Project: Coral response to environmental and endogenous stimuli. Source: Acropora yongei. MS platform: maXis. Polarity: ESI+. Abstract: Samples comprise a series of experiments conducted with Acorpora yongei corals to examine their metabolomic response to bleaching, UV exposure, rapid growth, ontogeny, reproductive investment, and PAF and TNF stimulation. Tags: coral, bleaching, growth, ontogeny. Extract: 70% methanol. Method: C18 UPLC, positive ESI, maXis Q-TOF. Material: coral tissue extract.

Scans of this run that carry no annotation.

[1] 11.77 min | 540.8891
129.9879 | 166
132.9852 | 261
135.0069 | 138
158.9623 | 429
174.9538 | 206
197.9813 | 212
200.7734 | 92
200.9503 | 1000
200.9934 | 89
202.1547 | 107
203.1010 | 138
226.9519 | 331
239.9594 | 150
254.1058 | 150
257.9270 | 110
265.9603 | 172
268.9837 | 110
294.9394 | 175
300.8957 | 138
330.8751 | 114
337.1053 | 166
341.1515 | 141
393.2904 | 126
407.1572 | 120
450.8748 | 120
506.1671 | 110
538.3664 | 120
538.5950 | 114

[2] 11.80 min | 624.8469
107.9689 | 193
158.9655 | 322
159.9713 | 153
216.9224 | 434
226.9508 | 1000
227.9577 | 163
229.9935 | 153
235.0584 | 166
240.9625 | 230
243.9261 | 156
247.1307 | 159
270.9688 | 163
284.9061 | 200
302.2057 | 156
336.9254 | 230
339.9984 | 190
340.3545 | 173
352.0369 | 176
399.2252 | 166
407.1695 | 190
425.1252 | 176
464.8854 | 146
503.8968 | 200
534.5845 | 142
594.3774 | 180
598.4017 | 149
621.4075 | 149
623.2047 | 149

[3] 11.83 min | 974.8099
136.0039 | 111
158.9651 | 144
226.9525 | 481
265.9556 | 106
294.9397 | 154
362.9263 | 748
363.9221 | 212
406.9428 | 108
420.8951 | 139
430.9142 | 1000
431.9074 | 240
432.9225 | 135
437.8766 | 135
489.8887 | 171
493.2819 | 106
498.9053 | 346
499.9099 | 123
563.1807 | 101
566.8909 | 644
567.9164 | 132
634.8738 | 199
702.8580 | 296
760.8268 | 111
770.8541 | 108
770.9388 | 115
805.5741 | 106
906.8440 | 180
913.7932 | 103

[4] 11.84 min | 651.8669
135.0124 | 149
158.9635 | 276
175.9566 | 158
200.9561 | 272
216.9239 | 149
226.9500 | 1000
243.9447 | 548
277.1840 | 192
294.0020 | 136
309.1313 | 139
310.9185 | 204
312.9771 | 245
333.2416 | 152
362.9246 | 139
379.9260 | 170
394.8916 | 173
399.2432 | 161
405.1902 | 173
411.2579 | 149
420.8747 | 170
517.0863 | 164
532.7989 | 149
533.3089 | 136
562.9257 | 167
584.0523 | 139
586.4258 | 146
648.5502 | 189
648.6010 | 155

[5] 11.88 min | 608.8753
135.0103 | 116
158.9637 | 184
200.9539 | 416
221.0769 | 118
226.9507 | 263
227.9503 | 116
265.9698 | 197
270.9791 | 295
295.9302 | 142
336.9284 | 1000
337.9293 | 266
338.9448 | 111
341.1541 | 105
362.9295 | 137
366.9244 | 145
378.9110 | 132
401.9326 | 118
404.9181 | 182
405.9255 | 129
406.9716 | 142
430.9160 | 258
437.2363 | 113
449.8985 | 118
472.8992 | 111
474.1689 | 105
516.9244 | 105
583.8681 | 140
606.6667 | 137

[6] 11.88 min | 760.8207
135.0034 | 132
158.9627 | 322
200.9508 | 150
201.9555 | 145
216.9212 | 314
218.9193 | 140
226.9530 | 1000
251.1250 | 140
265.9576 | 135
268.9530 | 132
270.9707 | 147
282.9731 | 145
285.1097 | 127
294.9396 | 247
326.8895 | 142
352.8950 | 354
354.0736 | 132
356.8841 | 135
362.9207 | 202
366.0634 | 122
420.8764 | 262
421.9064 | 202
428.1290 | 142
519.3344 | 157
640.8403 | 135
655.8244 | 130
690.5366 | 127
745.8480 | 160

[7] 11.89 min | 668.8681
129.9866 | 106
150.1352 | 153
158.9594 | 108
226.9531 | 1000
227.9563 | 108
243.9422 | 206
259.9145 | 106
294.9403 | 188
326.8823 | 199
326.9147 | 119
331.1239 | 106
362.9273 | 409
394.8849 | 122
396.9329 | 95
404.8986 | 95
417.8880 | 122
430.9163 | 146
451.9058 | 102
466.9636 | 108
473.9089 | 142
498.9056 | 161
508.5873 | 111
554.3657 | 130
562.6198 | 106
566.8924 | 157
580.8162 | 148
665.4719 | 115
666.5813 | 201

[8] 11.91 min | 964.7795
158.9665 | 291
226.9510 | 1000
235.9156 | 132
270.9777 | 153
284.9221 | 168
362.9226 | 138
418.9716 | 135
420.8843 | 162
421.2396 | 132
430.9181 | 273
431.9101 | 135
469.9236 | 246
474.9284 | 147
488.8745 | 297
490.8743 | 183
498.9127 | 183
508.9249 | 135
556.8676 | 237
557.8567 | 162
558.8742 | 168
583.9149 | 162
624.8341 | 204
626.8423 | 270
676.9004 | 189
685.4325 | 168
762.8015 | 138
770.8652 | 156
952.8157 | 156

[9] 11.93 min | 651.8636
106.9549 | 104
158.9651 | 324
195.1001 | 104
200.9467 | 139
226.9550 | 1000
227.9562 | 308
242.9297 | 167
243.9448 | 227
265.9606 | 137
266.9569 | 137
279.1570 | 108
294.9459 | 104
299.1924 | 119
310.9323 | 110
320.8769 | 97
325.0830 | 128
362.9184 | 121
363.9200 | 90
378.9082 | 106
404.9175 | 110
440.8822 | 141
459.2175 | 106
475.8184 | 121
484.9830 | 95
515.3795 | 110
649.4101 | 104
649.4642 | 110
649.5684 | 104

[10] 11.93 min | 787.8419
107.9638 | 138
122.0963 | 311
123.0980 | 161
124.0877 | 176
158.9636 | 205
226.9533 | 1000
307.9058 | 138
309.9872 | 173
310.9229 | 167
311.9455 | 147
362.9234 | 393
379.9167 | 161
430.9203 | 296
447.9283 | 147
458.9702 | 173
496.9287 | 144
498.8945 | 191
514.8894 | 182
515.8901 | 235
583.5261 | 182
583.8867 | 161
586.5539 | 144
599.8739 | 152
605.8844 | 179
638.3306 | 158
663.4474 | 138
664.4679 | 138
721.4823 | 170

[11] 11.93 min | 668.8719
158.9657 | 281
218.9168 | 180
226.9523 | 1000
249.1615 | 168
287.2012 | 135
294.9452 | 123
308.8984 | 132
309.2133 | 231
326.8940 | 147
336.9298 | 207
362.9252 | 237
394.8801 | 126
396.9102 | 159
422.8796 | 135
430.9167 | 299
431.9214 | 180
434.8978 | 147
472.3907 | 138
507.1670 | 213
566.8854 | 275
599.1478 | 129
599.3184 | 144
599.8983 | 138
634.8788 | 207
639.8651 | 129
641.8652 | 216
665.4716 | 156
666.3739 | 153

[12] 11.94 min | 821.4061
107.9679 | 137
158.1531 | 82
158.9676 | 203
200.9589 | 100
218.9109 | 107
226.9523 | 362
265.9595 | 105
270.9785 | 94
307.2391 | 86
312.9375 | 82
420.8831 | 87
430.9290 | 114
479.8730 | 98
498.9146 | 86
514.8917 | 93
536.8285 | 80
579.9164 | 86
583.8963 | 84
605.9089 | 98
608.8787 | 84
684.0168 | 96
685.4376 | 1000
685.5323 | 100
686.3506 | 100
686.4390 | 360
687.4398 | 94
734.8383 | 91
818.4228 | 94

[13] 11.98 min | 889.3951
123.1166 | 127
158.9633 | 179
225.1353 | 287
226.2206 | 160
226.9532 | 1000
230.1377 | 132
265.9662 | 121
270.9781 | 160
311.9421 | 165
327.1821 | 146
344.8632 | 116
354.9554 | 154
362.9216 | 273
391.9146 | 118
420.8768 | 135
469.9157 | 132
473.1093 | 118
498.8929 | 171
547.1888 | 138
556.8538 | 118
566.9365 | 124
598.8364 | 157
671.1231 | 135
685.4311 | 273
686.4399 | 130
687.4527 | 187
694.8339 | 149
741.9067 | 135

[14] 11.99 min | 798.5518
133.1074 | 96
136.1132 | 1000
137.1163 | 89
158.9674 | 96
191.0242 | 86
204.9339 | 82
216.9367 | 84
226.9529 | 476
227.9570 | 72
242.9215 | 74
256.9591 | 82
294.9343 | 82
294.9581 | 96
321.8725 | 101
362.9304 | 151
464.9246 | 74
491.1121 | 103
573.0454 | 75
583.9062 | 101
584.9069 | 75
685.4380 | 233
686.4373 | 77
688.4276 | 77
694.8339 | 79
723.8099 | 92
756.9162 | 77
761.7971 | 96
796.5313 | 82

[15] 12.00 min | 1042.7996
108.9509 | 147
158.9682 | 112
226.9549 | 1000
276.9348 | 133
340.0327 | 104
362.9268 | 306
377.2073 | 109
379.1386 | 124
379.2161 | 104
381.2695 | 128
430.9214 | 366
431.9201 | 161
439.2894 | 95
498.9016 | 228
503.5454 | 119
566.8969 | 299
568.9152 | 107
634.8843 | 294
635.8807 | 102
685.4302 | 181
686.4419 | 145
702.8573 | 302
702.8933 | 154
759.1659 | 126
770.8293 | 207
775.0793 | 147
821.1560 | 109
908.8631 | 100

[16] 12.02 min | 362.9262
90.9755 | 240
91.0545 | 74
91.9874 | 232
131.8774 | 159
158.9663 | 1000
179.1453 | 267
180.1483 | 194
207.1052 | 155
225.1147 | 178
226.9559 | 457
228.9591 | 182
230.0675 | 213
232.0606 | 306
240.0589 | 151
242.0665 | 112
249.0709 | 147
273.0333 | 132
289.1646 | 225
307.2223 | 186
337.6543 | 275

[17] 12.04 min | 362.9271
90.9772 | 196
123.0802 | 111
158.9635 | 1000
159.9656 | 185
179.1461 | 141
212.0469 | 75
226.9533 | 109
227.8288 | 73
230.0635 | 183
231.0634 | 91
232.0598 | 216
240.0530 | 145
242.0546 | 40
260.1184 | 111
269.3042 | 105
301.2140 | 56

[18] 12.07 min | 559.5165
126.9724 | 157
148.9446 | 154
150.1273 | 111
158.9641 | 404
197.9753 | 141
198.9482 | 230
200.9505 | 127
216.9203 | 122
217.9417 | 106
218.9234 | 141
226.9500 | 396
227.9609 | 125
288.1545 | 127
290.0970 | 138
294.9371 | 103
310.8933 | 84
330.8474 | 135
356.1688 | 119
357.7367 | 127
366.9154 | 103
377.9572 | 130
397.2209 | 117
425.1348 | 81
437.8966 | 149
478.9461 | 79
526.2809 | 111
543.4576 | 117
559.5129 | 1000

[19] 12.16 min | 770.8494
150.1328 | 75
158.9598 | 87
159.0098 | 42
197.9762 | 45
200.9556 | 72
213.9506 | 52
226.2020 | 42
226.9533 | 1000
227.9556 | 218
228.9589 | 42
294.9403 | 187
295.9433 | 56
301.2089 | 47
338.9742 | 47
362.9268 | 594
363.9262 | 62
364.9316 | 72
401.9287 | 41
430.9131 | 373
431.9141 | 49
489.3129 | 51
498.9021 | 174
528.3397 | 42
566.8963 | 50
590.7484 | 43
656.8240 | 42
703.8526 | 48
755.7755 | 41

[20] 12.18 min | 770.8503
158.9635 | 76
226.9532 | 1000
243.9394 | 44
294.9426 | 233
294.9864 | 73
336.9272 | 40
362.9288 | 527
363.9237 | 48
405.9168 | 49
430.9169 | 267
431.9098 | 51
432.9242 | 41
433.0438 | 54
498.9038 | 118
499.9136 | 41
566.8818 | 48
768.5281 | 43

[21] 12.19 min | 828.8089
158.9639 | 193
164.1515 | 167
199.9610 | 135
216.9216 | 149
218.9264 | 155
226.9506 | 1000
242.9228 | 152
265.9688 | 146
284.9051 | 421
294.9415 | 181
311.0141 | 143
335.1963 | 158
336.9294 | 243
352.8995 | 287
354.8962 | 149
362.9236 | 339
404.9231 | 225
422.8839 | 155
423.0630 | 152
430.9146 | 550
439.0489 | 135
472.9080 | 172
488.8995 | 132
498.9065 | 146
566.8959 | 135
608.8949 | 219
660.7986 | 146
677.8807 | 146

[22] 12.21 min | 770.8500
158.9635 | 205
226.9527 | 1000
236.1419 | 44
294.9410 | 156
362.9269 | 356
363.2943 | 45
430.9181 | 424
431.9225 | 73
498.9047 | 88
566.8953 | 55
575.4291 | 43
624.8409 | 45
637.0233 | 43
651.8817 | 49
702.8897 | 43

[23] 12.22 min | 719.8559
132.9832 | 231
158.9639 | 290
175.9599 | 166
182.0036 | 176
200.9560 | 156
226.9531 | 1000
227.9627 | 153
242.9211 | 215
242.9419 | 169
243.9405 | 384
244.9851 | 212
255.1213 | 182
257.1725 | 189
265.9643 | 156
294.9396 | 231
311.9269 | 163
336.9298 | 339
362.9320 | 195
375.9346 | 176
378.9279 | 160
379.1364 | 169
434.8932 | 192
448.9227 | 195
461.8949 | 160
498.8980 | 296
607.3935 | 186
624.8409 | 179
675.1445 | 173

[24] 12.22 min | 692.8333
158.9646 | 132
200.9521 | 125
216.9216 | 120
226.9526 | 1000
265.9755 | 223
284.8963 | 142
284.9172 | 132
284.9523 | 142
295.9445 | 125
313.1947 | 130
316.1420 | 125
332.2263 | 120
336.9241 | 117
352.9060 | 208
353.9272 | 245
354.9047 | 127
362.9289 | 345
430.9177 | 117
446.9282 | 152
472.9106 | 130
489.7671 | 140
494.8585 | 193
498.8981 | 122
509.0147 | 122
515.2615 | 125
523.6164 | 132
540.8860 | 122
672.5562 | 127

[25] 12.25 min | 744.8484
129.9844 | 154
226.9520 | 588
270.9730 | 146
291.2245 | 160
336.9259 | 597
381.2993 | 246
401.9396 | 213
404.9167 | 1000
404.9947 | 146
430.9240 | 221
434.9048 | 140
465.3007 | 151
469.9385 | 364
472.8994 | 552
473.9028 | 263
498.8933 | 221
518.8356 | 154
537.8973 | 174
540.8917 | 409
555.5378 | 137
566.8906 | 140
575.8434 | 151
610.9081 | 157
667.4602 | 146
677.8591 | 143
741.8989 | 154
742.3976 | 140
742.6009 | 162

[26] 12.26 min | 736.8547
90.9781 | 124
158.9588 | 151
161.0213 | 111
200.9499 | 134
203.0713 | 114
226.9519 | 1000
256.9647 | 139
285.0324 | 116
294.9326 | 116
295.9405 | 114
362.9260 | 196
363.9355 | 134
378.9033 | 111
382.3083 | 126
394.8936 | 144
430.9133 | 354
432.9357 | 116
465.2321 | 109
498.9066 | 193
511.9680 | 158
522.3047 | 116
598.8442 | 119
604.8642 | 106
619.8997 | 114
634.8830 | 124
644.7912 | 109
667.3522 | 119
733.5474 | 106

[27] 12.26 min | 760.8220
158.9647 | 347
216.9225 | 199
226.9520 | 1000
294.9470 | 160
301.1363 | 163
336.9310 | 157
337.9270 | 190
352.8993 | 160
354.9055 | 211
362.9234 | 350
362.9666 | 178
402.2758 | 166
406.9516 | 157
420.8819 | 347
431.9135 | 130
462.8955 | 157
483.9391 | 157
488.8374 | 136
488.8737 | 453
489.8896 | 130
498.8943 | 281
556.8771 | 326
558.8594 | 136
558.9061 | 166
624.8585 | 154
627.8980 | 157
648.5413 | 169
758.6066 | 133

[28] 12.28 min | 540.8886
129.9856 | 128
130.9915 | 109
132.9623 | 111
135.0056 | 153
158.9647 | 162
197.9789 | 99
200.9533 | 1000
201.9582 | 107
202.9550 | 99
215.1369 | 90
226.9520 | 332
242.9224 | 126
243.9391 | 107
246.9885 | 107
265.9620 | 116
270.9761 | 148
336.9289 | 109
339.1536 | 126
371.2218 | 119
389.1955 | 169
423.3491 | 121
471.3820 | 104
507.2954 | 102
523.3831 | 111
538.6036 | 111
538.8577 | 119
539.2551 | 133
539.3429 | 162

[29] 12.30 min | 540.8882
129.9875 | 255
132.9885 | 119
134.9984 | 127
158.9629 | 197
197.9769 | 125
200.9530 | 1000
202.9574 | 119
226.9482 | 216
228.9665 | 106
230.9251 | 119
242.9356 | 86
265.9593 | 110
268.9428 | 95
269.0145 | 121
270.9766 | 114
275.8998 | 93
309.1767 | 104
336.9282 | 112
394.8926 | 65
405.8954 | 84
427.2431 | 95
446.9179 | 76
499.1913 | 82
507.2944 | 132
520.5766 | 86
539.2863 | 48

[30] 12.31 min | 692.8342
158.9632 | 234
162.9408 | 203
200.9577 | 194
216.9263 | 501
218.9186 | 434
226.9519 | 1000
228.9575 | 154
238.9937 | 157
243.9386 | 234
265.9647 | 326
269.1386 | 172
294.9478 | 160
298.9156 | 154
333.0271 | 151
336.9305 | 326
337.9225 | 178
338.9550 | 160
352.8898 | 169
354.8934 | 292
362.9254 | 351
371.1673 | 172
420.8881 | 200
502.8888 | 188
540.8895 | 283
598.8428 | 178
663.8336 | 191
669.0947 | 219
690.5455 | 203

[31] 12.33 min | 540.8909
129.9860 | 86
130.9885 | 86
132.9892 | 67
135.0027 | 316
158.9620 | 60
174.9490 | 94
200.9512 | 1000
202.9568 | 65
216.9319 | 93
226.9524 | 135
244.9180 | 55
247.1406 | 96
265.9574 | 70
268.9354 | 94
270.1149 | 86
282.2791 | 76
285.3032 | 115
298.9182 | 79
310.9174 | 65
335.8066 | 101
336.9327 | 70
378.8974 | 76
381.2914 | 93
400.8300 | 79
431.9277 | 110
457.3562 | 58
538.5409 | 79
539.2755 | 74

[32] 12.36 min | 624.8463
158.9630 | 379
171.1400 | 134
173.0739 | 158
183.0619 | 126
200.9490 | 111
216.9226 | 329
217.0904 | 176
217.1198 | 126
218.9226 | 149
226.9501 | 1000
236.1312 | 149
268.9487 | 168
273.0308 | 151
284.9573 | 173
311.2912 | 119
315.1996 | 126
327.2840 | 136
338.9616 | 124
359.8702 | 131
404.9048 | 126
406.9498 | 136
419.1972 | 126
425.1387 | 124
425.3029 | 186
475.0036 | 131
544.5853 | 136
571.8411 | 124
621.4313 | 131

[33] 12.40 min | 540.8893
82.0298 | 100
129.9918 | 118
135.0040 | 109
200.9548 | 1000
201.9678 | 144
226.9572 | 625
250.1778 | 144
255.1316 | 93
265.9669 | 250
266.9737 | 109
270.9824 | 338
271.9820 | 109
293.1372 | 93
298.9177 | 139
336.2296 | 93
336.9311 | 486
337.9474 | 132
362.9343 | 97
403.2004 | 132
404.9140 | 113
405.9224 | 116
408.1428 | 125
468.2698 | 118
472.9802 | 109
475.3420 | 113
476.9749 | 102
494.3378 | 167
539.3130 | 107

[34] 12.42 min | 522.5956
139.0788 | 41
158.9631 | 43
161.2091 | 39
167.0656 | 33
200.9510 | 65
226.9548 | 82
235.1376 | 48
237.1040 | 25
252.8797 | 31
270.3160 | 90
271.3165 | 30
294.9433 | 14
301.2036 | 37
317.9008 | 26
319.1191 | 34
327.1540 | 35
393.2127 | 30
407.6728 | 20
410.9260 | 32
412.2301 | 34
414.2530 | 28
437.3760 | 45
449.3734 | 51
485.2867 | 37
518.4260 | 20
519.9905 | 32
522.6005 | 1000

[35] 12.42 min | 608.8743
129.9850 | 56
132.9631 | 71
132.9883 | 65
158.9664 | 47
160.9691 | 64
200.9538 | 1000
226.9536 | 143
243.9440 | 57
251.0979 | 76
259.9962 | 63
265.9714 | 63
266.9283 | 59
266.9689 | 98
268.9468 | 115
270.8968 | 47
270.9865 | 157
333.1386 | 57
334.9428 | 53
336.9319 | 129
341.0677 | 63
362.9231 | 47
370.1970 | 50
378.9247 | 51
428.8770 | 50
539.4893 | 48
542.7994 | 58
569.0328 | 57
606.4186 | 46

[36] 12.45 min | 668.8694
131.8792 | 157
158.9663 | 423
162.0128 | 225
200.9556 | 229
226.9526 | 1000
227.9534 | 246
228.9671 | 164
270.9792 | 328
294.9366 | 167
307.1617 | 143
311.9272 | 239
312.9473 | 164
362.9261 | 352
363.9282 | 235
396.9252 | 167
404.9197 | 147
420.8716 | 184
430.9159 | 741
438.9569 | 147
461.8901 | 191
462.9771 | 208
463.2084 | 167
472.9022 | 150
498.8977 | 266
499.9222 | 181
566.9056 | 365
570.8592 | 188
634.8775 | 273

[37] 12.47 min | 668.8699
226.9538 | 1000
243.9412 | 118
261.0311 | 159
265.9609 | 378
270.9830 | 133
294.9354 | 274
336.9354 | 130
343.9298 | 177
362.9304 | 257
363.9165 | 150
394.8902 | 150
395.1608 | 124
395.8930 | 118
399.0076 | 150
411.2787 | 118
420.8369 | 118
430.9125 | 675
465.2120 | 203
498.8835 | 262
498.9235 | 189
530.8424 | 112
532.8940 | 133
533.3673 | 115
566.9012 | 215
634.8786 | 130
636.0051 | 159
666.5168 | 159
666.5555 | 118

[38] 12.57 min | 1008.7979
158.9651 | 241
226.9549 | 1000
242.9246 | 223
268.9703 | 219
276.9403 | 237
354.1460 | 295
362.9333 | 330
363.9347 | 232
401.9379 | 295
404.9360 | 188
420.8932 | 272
430.9162 | 866
431.9190 | 188
432.9330 | 268
498.9015 | 241
541.8852 | 241
564.9230 | 205
579.9071 | 254
583.8918 | 312
598.8508 | 411
600.8787 | 223
634.8762 | 210
676.9773 | 232
721.8035 | 205
772.2917 | 259
775.3311 | 219
838.8655 | 192
847.7581 | 303

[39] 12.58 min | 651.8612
158.9662 | 315
165.0904 | 124
174.9426 | 160
189.0899 | 124
200.9548 | 230
209.1145 | 132
226.9540 | 1000
229.7484 | 132
242.9306 | 118
243.9438 | 141
244.0363 | 157
244.9823 | 160
265.9661 | 121
297.1684 | 152
311.0499 | 157
313.1559 | 132
333.9448 | 152
357.2650 | 143
362.9341 | 135
379.9174 | 115
382.8701 | 115
393.9225 | 118
404.9079 | 124
417.9300 | 146
472.9231 | 135
480.9681 | 121
531.9071 | 166
561.2205 | 138

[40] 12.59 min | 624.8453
140.9578 | 176
158.9649 | 322
200.9546 | 444
201.9589 | 170
216.9277 | 182
218.9132 | 188
226.9541 | 1000
249.1553 | 167
258.9056 | 158
265.9629 | 176
284.9863 | 143
285.0736 | 155
341.3132 | 152
344.8742 | 137
352.9037 | 155
355.9046 | 176
356.1449 | 195
362.9299 | 198
366.1445 | 179
422.8756 | 149
430.9136 | 143
434.8926 | 149
472.9058 | 146
540.8710 | 164
546.8582 | 158
555.4692 | 161
555.5114 | 167
621.3890 | 179

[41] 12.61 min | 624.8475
140.9548 | 122
149.0179 | 145
158.9654 | 231
200.9486 | 288
201.9581 | 124
216.9228 | 500
218.9218 | 233
226.9514 | 1000
227.9530 | 168
228.9487 | 155
264.1311 | 130
265.9650 | 124
285.9434 | 106
294.9315 | 117
323.1506 | 111
337.1149 | 119
352.8943 | 187
362.9319 | 148
366.9126 | 117
376.2964 | 104
411.0565 | 130
430.9127 | 145
434.8878 | 104
452.2227 | 148
474.8750 | 150
502.8760 | 122
622.4287 | 135
623.3079 | 153

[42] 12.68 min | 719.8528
106.9536 | 215
153.0536 | 185
158.9627 | 727
200.9555 | 219
226.9519 | 1000
242.0219 | 151
243.9442 | 323
294.9359 | 199
310.9351 | 300
327.0010 | 205
336.9235 | 189
352.8875 | 205
362.9278 | 286
362.9522 | 236
380.9203 | 172
401.9485 | 165
420.9529 | 155
430.9135 | 155
447.9081 | 293
449.9322 | 189
460.8723 | 175
472.9148 | 158
498.8944 | 168
501.3067 | 178
522.5958 | 182
541.0544 | 178
541.9065 | 209
627.8381 | 155

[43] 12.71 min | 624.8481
129.9846 | 157
158.9644 | 514
200.9498 | 387
211.0931 | 142
215.9817 | 169
216.9230 | 616
226.9505 | 1000
227.9626 | 148
230.8322 | 148
264.9281 | 139
314.8818 | 160
336.9221 | 148
338.9563 | 145
341.3090 | 199
351.2934 | 163
352.8992 | 248
354.8872 | 142
362.9315 | 160
370.9579 | 169
404.9183 | 208
418.9226 | 142
420.8745 | 196
421.9709 | 154
431.2649 | 142
434.9013 | 151
437.1786 | 151
479.9072 | 190
548.8557 | 157

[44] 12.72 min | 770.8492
158.9644 | 161
158.9876 | 54
218.9167 | 40
219.1140 | 46
226.9529 | 1000
227.9585 | 60
228.9482 | 44
294.9411 | 207
362.9297 | 658
363.9362 | 110
370.9851 | 42
430.9170 | 650
431.7822 | 42
497.8251 | 49
498.9100 | 115
556.8252 | 41
566.8978 | 62
634.8811 | 91
640.8469 | 43
702.5190 | 42
702.8657 | 47
702.9885 | 40
767.4924 | 44
768.7514 | 41

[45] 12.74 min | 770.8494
158.9652 | 231
226.9530 | 1000
227.9520 | 65
244.9636 | 40
294.9424 | 157
296.9386 | 50
362.9287 | 510
363.9331 | 55
423.7642 | 44
430.9175 | 526
498.9047 | 104
557.0651 | 42

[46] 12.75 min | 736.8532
90.9802 | 183
158.9632 | 187
200.9477 | 183
221.1220 | 177
226.9520 | 1000
227.9556 | 177
228.9617 | 161
244.9297 | 135
294.9406 | 183
336.9223 | 180
343.9287 | 164
362.9281 | 576
381.2972 | 248
395.1400 | 161
430.9158 | 215
465.2276 | 174
473.9321 | 145
498.8974 | 164
511.9246 | 138
530.4017 | 167
530.9518 | 167
556.8819 | 141
566.8945 | 270
634.8870 | 215
670.1851 | 148
680.6120 | 138
702.8497 | 302
733.5335 | 141

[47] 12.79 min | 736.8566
150.1284 | 130
158.9622 | 325
226.9534 | 1000
227.9571 | 110
258.9249 | 130
265.9740 | 112
276.9337 | 145
294.9416 | 127
299.1169 | 132
354.8842 | 110
362.9268 | 258
363.9398 | 115
364.9232 | 110
394.9120 | 115
430.9196 | 518
431.9008 | 120
438.1830 | 122
462.8765 | 115
498.9019 | 285
530.9153 | 127
566.8876 | 240
567.8976 | 145
568.8940 | 145
601.2106 | 112
602.7927 | 115
648.8984 | 132
702.8758 | 150
722.8091 | 117

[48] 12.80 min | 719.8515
106.9509 | 121
129.9848 | 112
158.9633 | 298
200.9543 | 105
226.9526 | 1000
230.9325 | 259
243.9419 | 172
244.9419 | 130
252.1993 | 138
259.2389 | 130
260.9399 | 105
265.9630 | 124
294.9419 | 256
311.9492 | 128
362.9317 | 154
378.9125 | 308
379.9206 | 147
395.0017 | 124
401.9181 | 166
430.9059 | 198
446.8995 | 112
451.2011 | 130
469.9115 | 138
499.9193 | 117
540.8836 | 128
567.9118 | 107
599.5770 | 177
628.8281 | 112

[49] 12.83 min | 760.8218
158.9663 | 140
160.0432 | 137
200.9541 | 172
226.9506 | 1000
228.9578 | 164
265.9727 | 137
270.9810 | 145
294.9405 | 202
336.9368 | 161
352.8953 | 223
353.0751 | 153
354.8946 | 280
362.9278 | 385
363.2479 | 164
366.9060 | 159
393.2981 | 220
418.8738 | 134
420.8886 | 161
422.8832 | 153
430.9139 | 242
472.8878 | 134
487.0446 | 137
488.8646 | 164
490.8776 | 169
490.9119 | 159
503.0961 | 142
508.8620 | 172
540.8875 | 151

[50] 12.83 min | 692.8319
135.0008 | 242
158.9710 | 247
189.0459 | 146
190.9222 | 139
202.9923 | 132
216.9247 | 478
218.9212 | 179
226.9529 | 1000
268.9354 | 130
294.9472 | 126
311.1266 | 157
352.8969 | 193
362.9274 | 126
366.9060 | 144
375.9472 | 135
378.9039 | 117
385.3003 | 121
404.9233 | 222
419.2161 | 132
420.8871 | 126
430.9097 | 119
443.0742 | 141
447.9090 | 114
488.8690 | 123
502.8863 | 184
618.5190 | 144
640.7961 | 123
640.9220 | 132

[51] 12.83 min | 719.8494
107.9678 | 182
129.9846 | 135
158.9657 | 220
216.9233 | 153
226.9536 | 1000
227.9747 | 156
228.9550 | 164
242.9273 | 206
243.9404 | 233
244.9535 | 193
271.9797 | 138
294.9487 | 161
311.9229 | 140
336.9534 | 159
361.1307 | 161
362.9250 | 254
378.9055 | 254
379.9180 | 146
380.0127 | 138
401.9555 | 172
404.9136 | 138
447.8922 | 143
448.9342 | 153
464.9024 | 164
648.5576 | 190
649.5740 | 138
666.8528 | 138
676.8489 | 151
